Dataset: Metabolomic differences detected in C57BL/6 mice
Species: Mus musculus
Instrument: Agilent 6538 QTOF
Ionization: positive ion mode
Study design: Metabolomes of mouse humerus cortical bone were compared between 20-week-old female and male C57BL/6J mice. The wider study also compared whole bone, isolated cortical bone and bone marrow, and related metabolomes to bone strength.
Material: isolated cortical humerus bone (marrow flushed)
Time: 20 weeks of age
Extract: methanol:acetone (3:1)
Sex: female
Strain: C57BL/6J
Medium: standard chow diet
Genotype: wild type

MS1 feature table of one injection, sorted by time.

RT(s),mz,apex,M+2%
602,292.875,1.8e3,-
606,295.147,1.8e3,-
609,161.977,2.4e3,-
610,114.914,5.7e3,-
612,116.106,1.7e3,-
612,194.879,1.5e3,-
613,305.148,1.9e3,-
615,166.133,1.8e3,-
615,116.102,1.7e3,-
616,130.155,2.1e3,-
617,128.960,2.1e3,-
619,245.095,1.5e3,-
621,144.923,2.1e3,-
623,204.884,3.1e3,-
623,215.119,2.0e3,-
623,282.897,1.5e3,-
624,115.956,3.8e3,-
624,111.940,3.5e3,-
624,240.839,1.6e3,-
625,142.974,5.8e3,-
625,231.905,5.4e3,-
625,295.147,2.4e3,-
625,179.904,1.5e3,-
627,324.886,1.4e3,-
628,226.152,2.0e3,-
628,156.074,1.4e3,-
630,156.887,8.8e3,-
630,114.088,1.9e3,-
630,237.869,1.5e3,-
630,104.954,1.4e3,-
631,141.953,3.4e3,-
631,295.188,1.4e3,-
632,285.276,1.8e3,-
634,126.961,3.8e3,-
634,217.097,3.6e3,-
634,241.877,1.9e3,-
635,256.902,2.7e3,-
635,193.923,2.6e3,-
635,305.154,1.8e3,-
635,132.899,1.4e3,-
636,160.982,4.8e3,-
636,166.133,2.1e3,-
639,140.915,3.5e3,-
639,172.861,1.5e3,-
640,184.883,4.5e3,-
640,161.977,2.3e3,-
642,200.852,1.4e3,-
643,139.104,2.0e3,-
643,116.928,1.9e3,-
643,213.881,1.5e3,-
643,335.860,1.5e3,-
646,157.891,1.5e3,-
647,141.957,2.8e3,-
650,295.188,2.2e3,-
651,205.905,4.3e3,-
655,128.960,1.6e3,-
657,213.886,1.7e3,-
658,301.134,1.4e3,-
659,116.106,1.4e3,-
664,134.887,3.4e3,-
664,193.923,2.1e3,-
665,111.943,2.8e3,-
666,164.925,2.2e3,-
668,120.968,3.0e3,-
668,285.276,2.1e3,-
668,282.902,1.5e3,-
669,185.095,3.1e3,-
669,229.085,2.1e3,-
670,107.965,3.8e3,-
670,170.069,1.9e3,-
673,111.940,3.1e3,-
673,139.100,1.6e3,-
676,102.127,2.4e3,-
676,140.919,1.9e3,-
676,178.884,1.8e3,-
677,100.953,1.1e4,-
677,148.110,2.0e3,-
684,116.928,1.9e3,-
684,126.089,1.6e3,-
687,116.102,1.5e3,-
688,217.103,4.1e3,-
689,126.961,3.1e3,-
689,318.871,1.4e3,-
691,120.968,3.2e3,-
691,285.271,1.6e3,-
692,132.075,2.0e3,-
694,197.910,1.5e3,-
695,213.886,1.5e3,-
700,120.964,2.5e3,-
702,123.962,3.1e3,-
706,139.104,1.8e3,-
706,301.134,1.4e3,-
707,140.919,2.1e3,-
707,285.276,1.9e3,-
709,134.891,2.5e3,-
710,132.071,1.5e3,-
715,111.943,2.3e3,-
715,114.088,1.8e3,-
717,217.097,3.8e3,-
721,132.075,1.8e3,-
